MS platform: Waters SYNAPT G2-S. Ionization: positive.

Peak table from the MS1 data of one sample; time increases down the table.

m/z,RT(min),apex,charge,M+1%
600.262,6.06,5.7e3,1,27
582.264,6.06,4.5e3,-,-
934.381,6.06,4.0e3,-,-
516.677,6.06,3.9e3,2,52
211.108,6.06,3.9e3,-,-
757.334,6.06,3.6e3,-,-
518.663,6.06,3.4e3,-,-
291.639,6.06,3.2e3,-,-
566.256,6.06,3.0e3,-,-
299.126,6.06,2.5e3,-,-
469.679,6.06,2.5e3,2,66
407.190,6.06,2.3e3,-,-
384.119,6.06,1.4e3,-,-
140.069,6.06,1.0e3,-,-
169.097,6.06,1.0e3,-,-
493.204,6.06,8.3e2,-,-
383.094,6.08,4.6e3,-,-
320.122,6.08,4.4e3,-,-
231.112,6.08,3.8e3,-,-
638.274,6.08,2.7e3,-,-
120.081,6.08,2.7e3,-,-
166.086,6.08,2.7e3,-,-
393.700,6.08,1.8e3,-,-
214.051,6.08,1.6e3,-,-
393.447,6.08,1.6e3,-,-
469.191,6.08,1.4e3,-,-
474.161,6.08,1.1e3,-,-
543.263,6.11,6.0e3,-,-
520.259,6.11,3.1e3,-,-
533.248,6.11,2.2e3,-,-
247.108,6.11,2.0e3,-,-
542.241,6.11,1.8e3,-,-
326.207,6.11,1.8e3,-,-
550.298,6.11,1.7e3,-,-
524.246,6.11,1.5e3,-,-
395.188,6.11,1.4e3,-,-
275.101,6.11,1.3e3,-,-
426.200,6.11,1.2e3,-,-
331.139,6.12,4.1e3,-,-
344.183,6.12,3.8e3,-,-
454.905,6.12,3.5e3,3,91
413.195,6.12,2.0e3,-,-
283.126,6.12,1.7e3,-,-
459.235,6.12,1.3e3,-,-
481.229,6.12,1.2e3,-,-
507.217,6.12,1.0e3,-,-
397.203,6.12,9.5e2,-,-
241.105,6.12,9.2e2,-,-
496.174,6.14,7.8e3,1,30
261.144,6.14,6.7e3,-,-
352.147,6.14,5.9e3,-,-
201.123,6.14,4.0e3,-,-
437.212,6.14,3.2e3,-,-
457.216,6.14,2.9e3,-,-
700.284,6.14,2.9e3,-,-
485.168,6.14,2.1e3,-,-
144.070,6.14,1.9e3,-,-
497.230,6.14,1.8e3,-,-
456.209,6.14,1.7e3,-,-
377.189,6.14,1.6e3,-,-
285.127,6.14,1.5e3,-,-
471.203,6.14,1.4e3,-,-
360.116,6.14,1.3e3,-,-
211.144,6.14,1.3e3,-,-
539.242,6.14,1.2e3,-,-
272.170,6.14,1.2e3,-,-
374.130,6.14,1.1e3,-,-
431.153,6.14,1.0e3,-,-
462.146,6.14,9.4e2,-,-
486.238,6.16,5.3e3,-,-
371.049,6.16,3.8e3,-,-
273.082,6.16,3.0e3,-,-
276.170,6.16,2.9e3,-,-
537.264,6.16,2.7e3,-,-
456.254,6.16,2.5e3,-,-
544.267,6.16,2.5e3,-,-
118.086,6.16,2.5e3,-,-
416.143,6.16,1.9e3,-,-
679.278,6.16,1.8e3,-,-
415.211,6.16,1.6e3,-,-
494.270,6.16,1.5e3,-,-
427.177,6.16,1.3e3,-,-
142.939,6.16,1.2e3,-,-
260.103,6.16,9.6e2,-,-
350.173,6.16,9.5e2,-,-
574.286,6.16,8.6e2,-,-
568.262,6.16,7.6e2,-,-
348.176,6.18,6.6e3,-,-
263.142,6.18,5.4e3,-,-
370.158,6.18,4.8e3,-,-
389.203,6.18,2.9e3,-,-
330.166,6.18,2.5e3,-,-
447.207,6.18,2.0e3,-,-
382.161,6.18,2.0e3,-,-
305.076,6.18,1.6e3,-,-
612.225,6.18,1.5e3,-,-
480.215,6.18,1.4e3,-,-
470.226,6.18,1.2e3,-,-
559.253,6.18,8.6e2,-,-
629.288,6.19,8.4e3,1,30
